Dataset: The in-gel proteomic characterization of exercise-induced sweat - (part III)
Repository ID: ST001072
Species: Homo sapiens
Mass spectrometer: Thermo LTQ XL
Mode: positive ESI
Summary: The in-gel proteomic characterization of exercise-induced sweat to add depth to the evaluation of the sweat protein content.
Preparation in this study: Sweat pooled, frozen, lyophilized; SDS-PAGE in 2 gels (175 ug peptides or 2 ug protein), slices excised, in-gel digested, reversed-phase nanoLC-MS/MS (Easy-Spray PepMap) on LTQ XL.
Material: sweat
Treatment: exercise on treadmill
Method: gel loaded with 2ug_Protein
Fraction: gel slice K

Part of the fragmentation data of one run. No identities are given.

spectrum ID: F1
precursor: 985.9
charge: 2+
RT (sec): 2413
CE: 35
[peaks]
702.4=1000
703.4=150
801.5=237
930.6=161
968.0=116
1093.7=219
1251.7=120
1252.7=125
1269.6=406
1270.7=112
//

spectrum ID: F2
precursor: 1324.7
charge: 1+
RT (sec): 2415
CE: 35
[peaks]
571.4=116
699.5=243
810.7=131
891.5=96
1020.8=190
1037.7=1000
1150.8=99
1178.6=104
1306.9=290
1307.8=261
//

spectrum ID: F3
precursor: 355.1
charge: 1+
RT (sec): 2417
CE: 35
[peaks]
267.1=1000
284.9=180
337.1=39
339.1=45
//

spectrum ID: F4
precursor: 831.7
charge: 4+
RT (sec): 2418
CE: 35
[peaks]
758.6=663
759.9=757
773.3=549
814.0=630
818.5=1000
819.1=550
1001.6=713
1002.4=536
1009.3=465
1058.5=703
//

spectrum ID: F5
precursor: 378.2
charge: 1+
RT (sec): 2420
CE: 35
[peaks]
237.2=78
265.1=1000
333.1=158
360.1=77
//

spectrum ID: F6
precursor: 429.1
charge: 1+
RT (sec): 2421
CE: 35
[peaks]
319.0=59
341.1=1000
358.6=130
410.3=46
411.2=61
//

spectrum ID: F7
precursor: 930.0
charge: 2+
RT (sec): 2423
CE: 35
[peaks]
775.8=110
844.5=184
857.2=68
857.9=111
866.3=1000
867.2=186
898.1=71
908.1=115
908.8=130
912.1=153
//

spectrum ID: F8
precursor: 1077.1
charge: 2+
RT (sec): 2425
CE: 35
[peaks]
882.6=109
900.6=95
935.4=132
953.4=304
971.4=245
1182.8=1000
1183.8=292
1253.9=406
1254.9=124
1474.0=106
//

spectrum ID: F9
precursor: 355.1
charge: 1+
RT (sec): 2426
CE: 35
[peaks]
267.0=1000
284.9=161
337.2=36
339.0=42
//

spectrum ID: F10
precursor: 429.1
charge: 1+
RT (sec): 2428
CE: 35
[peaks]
319.0=55
341.0=1000
358.6=100
410.2=39
411.1=65
//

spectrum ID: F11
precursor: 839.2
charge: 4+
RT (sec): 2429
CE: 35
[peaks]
758.5=635
759.4=170
770.7=1000
808.4=482
821.0=188
821.9=199
826.0=794
860.7=238
896.6=170
1299.2=318
//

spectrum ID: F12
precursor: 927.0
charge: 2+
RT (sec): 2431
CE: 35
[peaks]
772.7=352
840.3=274
841.2=293
854.0=203
854.7=469
863.0=1000
863.9=998
905.1=323
905.8=247
909.4=364
//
